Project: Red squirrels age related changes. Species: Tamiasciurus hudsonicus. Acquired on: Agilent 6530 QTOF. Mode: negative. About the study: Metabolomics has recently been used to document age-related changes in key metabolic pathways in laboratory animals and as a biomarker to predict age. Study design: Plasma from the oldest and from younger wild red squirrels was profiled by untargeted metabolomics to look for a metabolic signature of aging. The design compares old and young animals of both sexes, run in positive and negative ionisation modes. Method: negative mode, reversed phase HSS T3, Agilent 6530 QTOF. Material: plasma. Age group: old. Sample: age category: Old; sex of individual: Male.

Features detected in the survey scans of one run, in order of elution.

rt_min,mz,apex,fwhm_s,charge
0.69,597.097,4.6e3,3,-
0.69,324.093,4.4e3,4,-
0.69,953.032,3.8e3,3,-
0.69,630.152,3.8e3,2,-
0.69,173.093,3.8e3,3,-
0.69,540.143,3.2e3,3,-
0.69,351.062,3.0e3,3,-
0.69,897.071,2.9e3,3,-
0.69,292.077,2.9e3,5,-
0.69,955.032,2.8e3,3,-
0.69,476.122,2.7e3,3,-
0.69,491.161,2.6e3,3,-
0.69,510.976,2.5e3,4,-
0.69,951.031,2.4e3,3,-
0.69,423.036,2.3e3,4,-
0.69,421.037,2.2e3,3,-
0.69,811.156,2.0e3,3,-
0.69,746.070,1.8e3,3,-
0.69,521.171,1.8e3,3,-
0.69,655.062,1.7e3,3,-
0.69,431.105,1.7e3,3,-
0.70,610.917,7.4e3,4,-
0.70,612.915,5.0e3,3,-
0.70,608.921,4.4e3,4,-
0.70,404.104,3.9e3,3,-
0.70,451.020,3.4e3,3,-
0.70,103.005,2.6e3,3,-
0.70,162.978,2.6e3,4,-
0.70,819.108,2.5e3,3,-
0.70,728.830,2.3e3,3,-
0.70,508.978,2.2e3,3,-
0.70,131.043,2.1e3,3,-
0.70,94.926,1.1e4,5,-
0.70,268.801,1.0e4,4,-
0.70,116.070,9.0e3,7,-
0.70,152.884,8.9e3,5,-
0.70,150.887,8.7e3,5,-
0.70,270.798,6.4e3,4,-
0.70,266.804,6.1e3,4,-
0.70,140.997,5.6e3,4,-
0.70,210.842,5.5e3,4,-
0.70,267.070,5.4e3,5,-
0.70,208.845,4.2e3,4,-
0.70,127.040,4.0e3,4,-
0.70,625.035,3.9e3,2,-
0.70,668.875,3.5e3,3,-
0.70,74.026,3.5e3,4,-
0.70,154.881,3.3e3,5,-
0.70,205.071,3.1e3,4,-
0.70,160.842,2.9e3,11,-
0.70,670.873,2.8e3,3,-
0.70,627.033,2.7e3,3,-
0.70,326.760,2.6e3,4,-
0.70,726.836,2.5e3,3,-
0.70,328.758,2.0e3,4,-
0.71,87.010,1.2e4,5,-
0.71,158.046,4.6e3,4,-
0.71,162.839,2.8e3,13,-
0.71,57.036,2.7e3,2,-
0.72,673.026,3.7e3,5,-
0.72,982.993,2.7e3,11,-
0.72,745.099,1.9e3,2,-
0.73,328.919,1.2e4,5,-
0.73,613.078,1.2e4,4,1
0.73,272.958,1.1e4,5,-
0.73,174.039,8.9e3,5,-
0.73,330.917,8.4e3,5,-
0.73,381.012,7.3e3,3,-
0.73,791.112,7.1e3,4,-
0.73,386.879,5.0e3,5,-
0.73,671.035,4.4e3,4,-
0.73,201.802,4.2e3,5,-
0.73,556.122,3.8e3,4,-
0.73,566.908,2.1e3,4,-
0.73,193.816,2.0e3,5,-
0.73,742.944,1.8e3,5,-
0.74,769.125,7.6e3,3,-
0.74,684.979,7.6e3,3,1
0.74,898.994,4.8e3,3,-
0.74,508.943,3.3e3,5,-
0.74,920.975,2.0e3,3,-
0.74,505.088,1.8e3,5,-
0.74,527.064,1.7e3,4,-
0.75,760.967,6.0e3,3,-
0.75,782.951,3.1e3,2,-
0.75,996.965,2.6e3,2,-
0.75,524.978,1.0e4,3,-
0.75,213.001,4.3e3,5,-
0.75,388.875,3.7e3,6,-
0.75,568.946,2.8e3,3,-
0.75,675.060,2.2e3,3,-
0.76,332.950,9.0e3,4,-
0.76,288.986,6.1e3,5,-
0.76,324.980,3.8e3,5,-
0.76,354.935,2.5e3,4,-
0.76,412.892,1.9e3,5,-
0.76,382.939,1.7e3,4,-
0.77,260.023,7.2e3,5,-
0.77,439.073,4.5e3,5,-
0.77,151.007,3.3e3,4,-
0.77,497.023,2.1e3,4,-
0.77,369.005,2.0e3,7,-
0.77,174.085,1.8e3,10,-
0.78,160.061,6.5e3,4,-
0.78,282.017,2.1e3,4,-
0.78,131.038,1.8e3,5,-
0.78,217.161,1.8e3,6,-
0.78,216.910,1.7e3,4,-
0.79,212.874,1.9e3,4,-
0.80,161.047,4.6e3,2,-
0.80,164.949,3.2e3,3,-
0.80,195.050,2.8e3,13,-
0.80,283.065,2.2e3,4,-
0.80,154.918,5.8e3,14,-
0.80,207.049,4.1e3,6,-
0.80,234.860,2.4e3,6,-
0.80,156.916,2.3e3,15,-
0.80,71.014,1.7e3,5,-
0.81,115.004,8.0e3,4,-
0.81,252.964,3.1e3,4,-
0.81,236.856,2.1e3,6,-
0.81,212.954,2.1e3,4,-
0.81,143.034,1.9e3,5,-
0.82,166.017,5.6e3,5,-
0.82,206.946,3.5e3,4,-
0.82,213.889,2.7e3,4,-
0.82,85.030,2.5e3,9,-
0.82,318.958,2.0e3,3,-
0.82,215.886,1.9e3,3,-
0.82,287.017,1.9e3,4,-
0.83,431.141,7.0e3,5,1
0.83,316.956,3.0e3,4,-
0.83,209.062,2.4e3,6,-
0.83,256.980,2.3e3,2,-
0.83,163.058,2.1e3,9,-
0.84,258.997,1.0e4,4,-
0.84,303.033,4.5e3,5,-
0.84,199.025,3.5e3,4,-
0.84,388.100,2.9e3,5,-
0.84,324.093,2.8e3,7,-
0.84,201.989,2.0e3,6,-
0.84,326.990,1.7e3,5,-
0.85,126.019,6.4e3,7,-
0.85,320.987,4.6e3,4,-
0.85,260.995,3.8e3,5,-
0.85,371.010,3.0e3,4,-
0.85,381.036,2.0e3,6,-
0.85,313.054,1.1e4,6,1
0.85,307.032,1.8e3,2,-
0.86,146.046,9.4e3,6,-
0.86,193.069,3.9e3,9,-
0.86,251.076,1.8e3,4,-
0.87,298.008,5.1e3,5,-
0.87,352.062,4.9e3,4,-
0.87,470.152,3.4e3,4,1
0.87,444.997,2.9e3,4,-
0.87,221.012,2.2e3,4,-
0.87,300.009,2.0e3,5,-
0.88,372.105,1.2e4,5,1
0.88,187.991,8.5e3,4,-
0.88,337.020,6.2e3,3,-
0.88,243.957,4.1e3,4,-
0.88,399.010,3.7e3,3,-
0.88,391.072,3.6e3,3,-
0.88,394.978,2.9e3,4,-
0.88,327.929,2.3e3,5,-
0.88,189.003,2.2e3,10,-
0.88,396.978,2.2e3,3,-
0.88,339.017,2.0e3,3,-
0.88,367.934,1.8e3,5,-
0.88,290.879,1.7e3,3,-
0.89,166.011,6.0e3,3,-
0.89,305.943,5.1e3,4,-
0.89,280.057,3.5e3,3,-
0.89,113.022,3.5e3,8,-
0.89,245.951,2.7e3,4,-
0.89,366.141,2.7e3,4,-
0.90,131.042,4.0e3,5,-
0.90,351.057,2.6e3,7,-
0.90,318.030,2.2e3,5,-
0.90,68.997,2.0e3,4,-
0.91,273.075,5.5e3,7,-
0.91,285.063,3.9e3,6,-
0.91,275.072,2.5e3,6,-
0.91,266.076,2.1e3,5,-
0.92,101.025,1.2e4,6,1
0.92,254.031,1.1e4,4,-
0.92,112.986,7.3e3,7,-
0.92,202.974,5.6e3,4,-
0.92,146.080,4.2e3,5,-
0.92,308.934,2.0e3,9,-
0.93,157.015,7.4e3,12,-
0.93,257.030,5.3e3,4,-
0.93,173.992,4.3e3,2,-
0.93,74.026,3.0e3,4,-
0.93,228.053,2.0e3,3,-
0.94,137.035,9.7e3,8,-
0.94,148.043,6.3e3,9,-
0.94,187.104,4.4e3,4,-
0.95,283.052,3.6e3,5,-
0.95,177.042,2.8e3,8,-
0.95,207.050,2.8e3,31,-
0.95,341.032,2.4e3,7,-
0.95,424.136,2.1e3,6,-
0.95,355.077,1.8e3,4,-
0.95,127.039,5.1e3,4,-
0.95,163.059,2.9e3,9,-
0.95,181.066,1.8e3,7,-
0.95,245.065,1.7e3,5,-
0.96,202.068,1.1e4,3,-
0.96,171.033,4.2e3,5,-
0.96,350.041,2.4e3,6,-
0.96,335.105,2.1e3,5,-
0.96,300.067,1.8e3,5,-
0.97,160.061,8.4e3,7,-
0.97,238.031,3.9e3,4,-
0.97,320.992,2.9e3,9,-
0.98,175.026,5.9e3,7,-
0.98,292.082,4.8e3,8,-
0.98,227.017,4.6e3,4,-
0.98,71.015,3.6e3,4,-
0.98,159.031,3.0e3,6,-
0.98,263.035,2.9e3,7,-
0.98,444.996,2.1e3,3,-
0.98,404.094,1.8e3,8,-
0.98,379.967,1.7e3,4,-
0.99,174.038,1.1e4,5,-
0.99,126.998,8.4e3,5,-
0.99,333.093,6.0e3,8,1
0.99,383.122,2.6e3,7,-
0.99,221.015,2.2e3,8,-
0.99,260.047,2.1e3,3,-
0.99,278.123,1.8e3,4,-
1.00,174.041,1.1e4,4,-
1.00,146.046,3.8e3,3,-
1.00,307.036,2.3e3,8,-
1.00,147.027,1.1e4,8,-
1.00,335.050,1.0e4,4,1
1.00,286.970,5.3e3,4,-
1.00,357.102,4.1e3,6,-
1.00,229.082,1.9e3,4,-
1.00,247.036,1.7e3,6,-
1.00,291.081,1.7e3,8,-
1.01,325.020,4.1e3,5,-
1.01,259.006,3.6e3,8,-
1.02,264.989,9.6e3,5,1
1.02,403.014,2.4e3,4,-
1.03,359.048,8.7e3,3,1
1.03,381.031,8.3e3,5,1
1.03,500.980,2.0e3,3,-
1.03,333.958,1.8e3,7,-
1.04,130.050,3.5e3,5,-
1.05,524.978,1.2e4,4,1
1.05,619.037,9.5e3,3,1
1.05,546.960,5.2e3,4,1
1.05,430.919,5.1e3,5,-
1.05,448.993,5.0e3,5,1
1.05,641.019,4.9e3,3,1
1.05,760.969,2.7e3,4,1
1.05,738.988,2.6e3,4,1
1.05,663.001,1.8e3,4,1
1.05,666.910,1.7e3,4,-
1.05,568.943,1.7e3,5,1
1.05,644.928,2.9e3,4,1
1.05,421.001,2.6e3,3,-
1.05,416.059,2.5e3,8,-
1.05,435.959,1.9e3,4,-
1.06,332.951,9.0e3,7,1
1.06,270.962,6.9e3,6,1
1.07,169.046,5.4e3,5,-
1.07,213.002,5.3e3,4,-
1.08,118.942,3.3e3,5,-
1.08,354.934,2.3e3,8,-
1.10,216.909,5.9e3,20,-
1.10,129.021,7.1e3,9,-
1.10,325.026,3.2e3,4,-
1.10,136.033,2.7e3,12,-
1.11,142.051,6.3e3,8,-
1.11,171.009,5.3e3,4,1
1.12,193.070,2.7e3,4,-
1.12,331.031,2.0e3,4,-
1.12,188.000,1.8e3,5,-
1.13,73.030,5.8e3,5,-
1.13,229.033,4.0e3,5,-
1.13,185.007,2.8e3,6,-
1.13,258.949,2.6e3,5,-
1.13,407.081,1.7e3,5,-
1.14,236.968,9.8e3,5,-
1.14,174.978,7.6e3,5,-
1.14,238.033,4.0e3,6,-
1.14,257.029,3.7e3,4,-
1.14,176.976,2.8e3,4,-
1.14,213.889,2.0e3,12,-
1.14,342.054,1.7e3,5,-
1.15,377.086,1.8e3,12,-
1.15,277.862,1.7e3,5,-
1.15,197.807,6.4e3,10,-
1.15,199.804,3.0e3,10,-
1.16,195.810,4.6e3,10,-
1.17,160.841,1.7e3,13,-
1.19,137.035,8.6e3,7,-
1.20,164.947,4.4e3,16,-
1.20,240.044,3.5e3,4,-
1.20,288.877,3.9e3,6,-
1.20,331.089,2.2e3,5,-
1.21,308.097,6.5e3,7,1
1.21,290.875,3.5e3,5,1
1.21,305.942,2.3e3,7,-
1.22,129.033,1.1e4,4,-
1.22,247.984,1.0e4,6,-
1.22,185.994,9.3e3,6,-
1.22,372.105,9.1e3,5,-
1.22,396.115,8.5e3,5,1
1.22,280.063,6.7e3,2,-
1.22,196.022,5.6e3,5,1
1.22,257.077,5.0e3,5,-
1.22,164.012,4.1e3,5,-
1.22,240.040,3.8e3,3,-
1.22,187.993,3.1e3,4,-
1.22,418.097,2.8e3,5,-
1.22,174.013,2.2e3,9,-
1.22,145.058,2.2e3,13,-
1.23,254.028,2.8e3,7,-
1.24,167.033,2.7e3,3,-
1.24,302.052,1.8e3,5,-
1.25,248.052,6.9e3,4,-
1.25,306.048,2.0e3,7,-
1.25,389.103,1.8e3,6,-
1.25,249.999,1.7e3,4,-
1.26,208.981,5.1e3,5,-
1.26,71.014,2.0e3,4,-
1.27,155.014,1.7e3,11,-
1.28,270.975,3.8e3,9,1
1.28,248.994,3.7e3,11,-
1.29,73.030,7.2e3,8,-
1.29,160.061,4.9e3,7,-
1.29,171.040,4.7e3,6,-
1.29,231.096,1.7e3,6,-
1.30,187.007,3.0e3,5,-
1.30,221.008,2.3e3,9,-
1.30,118.941,2.2e3,6,-
1.30,203.055,2.2e3,11,-
1.30,395.095,2.2e3,7,-
1.30,125.021,2.1e3,6,-
1.30,419.106,2.0e3,8,1
1.31,465.071,2.0e3,7,-
1.31,163.056,1.8e3,7,-
1.32,148.989,2.0e3,4,-
1.33,405.107,2.7e3,6,-
1.33,586.172,2.0e3,4,1
1.33,193.016,1.7e3,6,-
1.34,238.025,1.1e4,7,1
1.34,248.054,1.0e4,6,1
1.34,216.042,8.6e3,6,-
1.34,300.016,8.1e3,7,-
1.34,360.129,6.4e3,6,-
1.34,441.083,4.4e3,7,1
1.34,218.046,3.1e3,5,-
1.34,159.030,3.0e3,7,-
1.34,503.073,2.6e3,4,-
1.34,357.976,1.8e3,14,1
1.35,308.081,6.7e3,4,1
1.35,174.977,4.6e3,5,-
1.35,320.074,4.1e3,4,1
1.35,285.062,3.3e3,4,-
1.35,342.053,2.6e3,4,-
1.35,185.010,2.0e3,6,-
1.35,377.089,2.0e3,9,-
1.35,324.073,7.0e3,7,-
1.35,175.024,5.3e3,5,-
1.35,385.103,4.4e3,5,-
1.35,236.969,4.1e3,6,-
1.35,470.130,3.9e3,6,1
1.35,407.084,2.9e3,7,1
1.36,379.090,3.9e3,15,-
1.36,528.090,1.8e3,8,-
1.37,113.020,1.9e3,13,-
1.38,333.092,4.0e3,7,-
1.38,165.035,2.1e3,3,-
1.39,347.110,1.1e4,3,1
1.39,341.030,6.3e3,7,-
1.39,511.142,4.4e3,6,1
1.40,260.025,6.9e3,4,1
1.40,283.102,6.3e3,20,-
1.40,611.145,4.3e3,4,1
1.40,239.020,1.7e3,4,-
1.40,633.127,1.7e3,5,-
1.40,222.990,5.5e3,15,-
1.40,139.015,2.2e3,5,-
1.42,177.076,3.8e3,4,-
1.42,357.099,2.9e3,17,-
1.42,207.054,2.5e3,6,-
1.42,220.065,2.1e3,5,-
1.42,405.114,1.9e3,4,-
1.44,273.070,1.9e3,9,-
1.45,165.039,2.0e3,6,-
1.45,382.991,1.8e3,4,-
1.45,187.026,2.5e3,12,-
1.45,303.204,1.7e3,11,-
1.46,202.072,7.4e3,6,-
